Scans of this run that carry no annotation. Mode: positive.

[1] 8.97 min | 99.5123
STRONG (33-100%)	97.0101

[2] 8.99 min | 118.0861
STRONG (33-100%)	118.0862
MEDIUM (8-33%)	118.1218	117.1475
WEAK (0-8%)	117.0916

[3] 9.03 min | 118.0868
STRONG (33-100%)	118.0873
MEDIUM (8-33%)	109.6377
WEAK (0-8%)	76.7125

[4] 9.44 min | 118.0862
STRONG (33-100%)	118.0851
MEDIUM (8-33%)	91.0578	106.8456

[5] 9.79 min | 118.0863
STRONG (33-100%)	118.0870	86.9713
MEDIUM (8-33%)	90.9726

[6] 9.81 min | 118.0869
STRONG (33-100%)	118.0874
MEDIUM (8-33%)	91.0543	100.1084

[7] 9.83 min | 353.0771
STRONG (33-100%)	353.0737	175.1302	351.2127	351.3633	121.0986	329.0253	279.7730	285.0245	115.1167	331.1708	324.2612	313.1885	319.9442	351.1177	266.0044
MEDIUM (8-33%)	287.1664	230.1605	351.1755	351.2813	307.2468	351.3334	334.3002

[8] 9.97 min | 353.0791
STRONG (33-100%)	353.0776
MEDIUM (8-33%)	230.1393	171.9745	161.0884	137.9403	244.7962	268.1161	286.8815	338.7713
WEAK (0-8%)	328.9019	239.8726	334.2021	219.2045	278.8062	328.2217	333.2180	234.9168	304.3579	258.2958	231.1326	217.0347	245.0015

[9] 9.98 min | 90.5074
STRONG (33-100%)	87.0050	88.0047	88.0240
MEDIUM (8-33%)	79.0179	79.0036	89.0051	77.9982	84.9476

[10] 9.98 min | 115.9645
STRONG (33-100%)	115.9637
MEDIUM (8-33%)	74.9384	109.9233	104.0208
WEAK (0-8%)	97.9503	92.9553	89.9366	113.9679

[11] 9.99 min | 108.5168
STRONG (33-100%)	87.0037	98.0134
MEDIUM (8-33%)	96.0078	86.0058	77.9989	95.0118
WEAK (0-8%)	99.0112	89.9402	82.9957	77.0000	81.0313	89.0814	89.0101	81.9362	80.8721	74.8804	105.0131	90.9543	90.9410	105.1109	86.9515

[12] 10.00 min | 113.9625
STRONG (33-100%)	113.9624
WEAK (0-8%)	90.9475	89.9993	100.9603	93.9957	76.9310	110.0175	99.0063	108.0063	111.9737	84.9775	112.0095	81.9951	98.8540	100.9464	108.9359	108.9525	76.9136

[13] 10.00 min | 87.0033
STRONG (33-100%)	87.0027
MEDIUM (8-33%)	77.9974	81.9987

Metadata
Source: Homo sapiens
Acquired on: maXis
Preparation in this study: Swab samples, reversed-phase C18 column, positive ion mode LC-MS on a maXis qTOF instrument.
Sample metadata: material: swab, eye; method: C18 column, positive mode, maXis
Title: Surferbiome Morocco
MassIVE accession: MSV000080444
